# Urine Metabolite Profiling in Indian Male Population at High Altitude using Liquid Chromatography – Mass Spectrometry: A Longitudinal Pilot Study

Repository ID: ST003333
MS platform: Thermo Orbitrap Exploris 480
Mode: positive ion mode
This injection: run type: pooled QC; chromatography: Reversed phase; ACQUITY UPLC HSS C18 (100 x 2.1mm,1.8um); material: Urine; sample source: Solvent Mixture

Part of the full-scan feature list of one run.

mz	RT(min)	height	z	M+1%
434.1666	6.34	3.8e6	-	-
242.1392	6.34	3.7e6	-	-
245.1388	6.34	3.4e6	-	-
234.1163	6.34	3.2e6	-	-
440.2134	6.34	3.2e6	-	-
503.2233	6.34	2.7e6	-	-
416.1559	6.34	2.6e6	-	-
425.1815	6.34	2.5e6	-	-
166.0865	6.34	2.5e6	-	-
284.1498	6.34	2.3e6	-	-
167.1069	6.36	1.7e7	1	9
185.1175	6.36	1.7e7	1	9
372.2388	6.36	1.4e7	1	19
361.1500	6.36	1.2e7	1	18
183.1858	6.36	8.7e6	-	-
669.2662	6.36	8.0e6	-	-
456.1887	6.36	6.1e6	-	-
280.1546	6.36	5.5e6	-	-
294.1704	6.36	5.5e6	-	-
383.1319	6.36	4.6e6	-	-
394.2089	6.36	3.9e6	-	-
285.0060	6.36	3.5e6	-	-
271.2021	6.36	3.3e6	-	-
107.0857	6.36	3.3e6	-	-
332.1532	6.36	2.7e6	-	-
211.1696	6.36	1.9e6	-	-
194.0815	6.37	1.3e7	-	-
119.0493	6.37	1.2e7	-	-
420.1873	6.37	1.0e7	1	17
622.3652	6.37	8.9e6	-	-
387.2021	6.37	6.2e6	-	-
544.1858	6.37	5.2e6	-	-
343.1394	6.37	3.8e6	-	-
259.1657	6.37	3.2e6	-	-
421.1824	6.37	2.8e6	-	-
388.1796	6.37	1.9e6	-	-
550.2326	6.39	1.8e7	1	23
638.0259	6.39	1.6e7	3	90
652.4122	6.39	1.6e7	-	-
306.1739	6.39	1.5e7	1	17
956.5355	6.39	1.3e7	-	-
384.1482	6.39	8.4e6	-	-
559.2757	6.39	8.3e6	-	-
232.0705	6.39	6.8e6	-	-
431.0981	6.39	4.8e6	-	-
296.1497	6.39	4.5e6	-	-
484.2398	6.39	4.3e6	-	-
325.1287	6.39	3.8e6	-	-
363.2030	6.39	2.8e6	-	-
554.2241	6.39	2.7e6	-	-
245.1176	6.39	2.5e6	-	-
318.1916	6.39	2.3e6	-	-
121.1013	6.39	2.2e6	-	-
404.1557	6.39	2.1e6	-	-
471.2346	6.41	1.6e7	1	26
360.2136	6.41	1.0e7	-	-
467.1305	6.41	9.3e6	-	-
252.1432	6.41	4.6e6	-	-
333.1374	6.41	3.5e6	-	-
279.1232	6.41	2.2e6	-	-
187.1332	6.42	1.1e7	-	-
260.1861	6.42	1.0e7	-	-
398.1276	6.42	9.1e6	1	32
151.1120	6.42	3.9e6	-	-
133.1014	6.42	3.4e6	-	-
161.0963	6.42	3.4e6	-	-
258.1704	6.42	3.4e6	-	-
431.1921	6.42	3.1e6	-	-
503.2795	6.42	2.5e6	-	-
290.1966	6.42	2.3e6	-	-
381.1763	6.44	1.7e7	1	17
388.2338	6.44	1.3e7	-	-
253.1439	6.44	1.3e7	1	14
345.1551	6.44	1.1e7	1	15
464.2135	6.44	8.3e6	1	19
398.2029	6.44	8.3e6	1	20
297.0909	6.44	8.2e6	-	-
205.1438	6.44	7.9e6	-	-
462.1979	6.44	6.2e6	-	-
141.1276	6.44	5.7e6	-	-
478.1929	6.44	5.4e6	-	-
386.1640	6.44	5.4e6	-	-
403.1586	6.44	5.3e6	-	-
354.2282	6.44	5.1e6	-	-
298.1654	6.44	4.6e6	-	-
421.1250	6.44	4.5e6	-	-
429.1764	6.44	4.2e6	-	-
346.1325	6.44	3.5e6	-	-
263.0523	6.44	3.1e6	-	-
201.1125	6.45	1.2e7	-	-
435.1618	6.45	1.2e7	-	-
374.2545	6.45	1.1e7	-	-
181.0862	6.45	1.0e7	-	-
696.4384	6.45	7.8e6	-	-
199.0968	6.45	7.7e6	-	-
252.1235	6.45	7.4e6	1	12
163.0756	6.45	7.3e6	-	-
123.0806	6.45	6.2e6	-	-
183.1018	6.45	5.9e6	-	-
387.1658	6.45	5.8e6	-	-
235.1332	6.45	5.2e6	-	-
508.2188	6.45	5.1e6	-	-
291.1320	6.45	5.0e6	-	-
344.1710	6.45	4.8e6	-	-
405.1764	6.45	4.6e6	-	-
170.0603	6.45	3.8e6	-	-
588.1754	6.45	3.5e6	-	-
437.1774	6.45	3.2e6	-	-
251.1394	6.45	2.9e6	-	-
446.2029	6.45	2.7e6	-	-
141.0912	6.45	2.6e6	-	-
411.1659	6.45	2.3e6	-	-
427.1593	6.45	2.1e6	-	-
327.1443	6.45	2.0e6	-	-
218.1213	6.47	1.6e7	-	-
648.1964	6.47	9.6e6	1	29
446.1489	6.47	7.1e6	-	-
201.0947	6.47	7.0e6	-	-
362.1817	6.47	6.9e6	-	-
618.1859	6.47	6.2e6	-	-
568.2398	6.47	6.1e6	1	31
329.1600	6.47	5.7e6	-	-
264.1270	6.47	5.1e6	-	-
418.2808	6.47	4.7e6	-	-
217.1226	6.47	4.5e6	-	-
289.1650	6.47	4.1e6	-	-
205.0896	6.47	3.3e6	-	-
538.2294	6.47	2.9e6	-	-
413.2179	6.47	2.4e6	-	-
201.1277	6.47	2.2e6	-	-
458.2031	6.49	1.4e7	1	23
551.1851	6.49	7.0e6	-	-
390.2493	6.49	6.4e6	-	-
346.0674	6.49	6.0e6	-	-
191.0706	6.49	5.8e6	-	-
399.1671	6.49	5.8e6	-	-
360.1660	6.49	5.2e6	-	-
238.1078	6.49	3.9e6	-	-
244.1548	6.49	2.9e6	-	-
227.1645	6.49	2.2e6	-	-
432.3481	6.49	2.2e6	-	-
456.2424	6.50	2.0e7	1	29
237.1489	6.50	9.4e6	-	-
206.0815	6.50	6.3e6	-	-
213.1125	6.50	3.8e6	-	-
447.2240	6.50	2.5e6	-	-
449.2393	6.50	2.2e6	-	-
252.1599	6.50	2.2e6	-	-
476.2685	6.52	1.4e7	-	-
422.2030	6.52	1.3e7	1	22
441.1764	6.52	1.0e7	-	-
458.2580	6.52	9.9e6	-	-
247.1333	6.52	9.8e6	-	-
265.1439	6.52	8.3e6	-	-
267.1596	6.52	6.7e6	-	-
348.1482	6.52	5.2e6	-	-
472.2187	6.52	4.5e6	-	-
239.1283	6.52	4.2e6	-	-
370.1866	6.52	4.0e6	-	-
328.1761	6.52	3.8e6	-	-
203.1281	6.52	3.7e6	-	-
385.1496	6.52	3.6e6	-	-
510.2368	6.52	3.3e6	-	-
229.1227	6.52	2.8e6	-	-
366.2128	6.52	2.4e6	-	-
400.1611	6.52	2.4e6	-	-
155.1433	6.52	2.3e6	-	-
339.1809	6.52	2.1e6	-	-
388.1246	6.54	1.9e7	1	20
271.2021	6.54	1.8e7	-	-
314.1967	6.54	1.2e7	1	18
336.1633	6.54	6.0e6	-	-
287.1494	6.54	6.0e6	-	-
279.1596	6.54	6.0e6	-	-
165.0912	6.54	5.7e6	-	-
306.1378	6.54	5.6e6	-	-
213.1277	6.54	5.6e6	-	-
195.0654	6.54	5.5e6	-	-
149.0235	6.54	4.8e6	-	-
420.2237	6.54	3.9e6	-	-
307.1521	6.54	3.8e6	-	-
185.1328	6.54	3.2e6	-	-
353.1713	6.54	3.1e6	-	-
626.2086	6.54	3.0e6	-	-
157.1014	6.54	2.9e6	-	-
455.1920	6.54	2.7e6	-	-
484.1855	6.54	2.6e6	-	-
431.2285	6.54	1.9e6	-	-
526.2325	6.55	1.6e7	1	28
521.1985	6.55	6.9e6	-	-
297.1702	6.55	6.5e6	-	-
369.2391	6.55	6.1e6	-	-
237.1126	6.55	5.4e6	-	-
416.2651	6.55	5.1e6	-	-
247.1081	6.55	4.5e6	-	-
356.2074	6.55	4.3e6	-	-
360.2386	6.55	4.1e6	-	-
233.1176	6.55	3.6e6	-	-
388.1609	6.55	3.4e6	-	-
188.0709	6.55	2.5e6	-	-
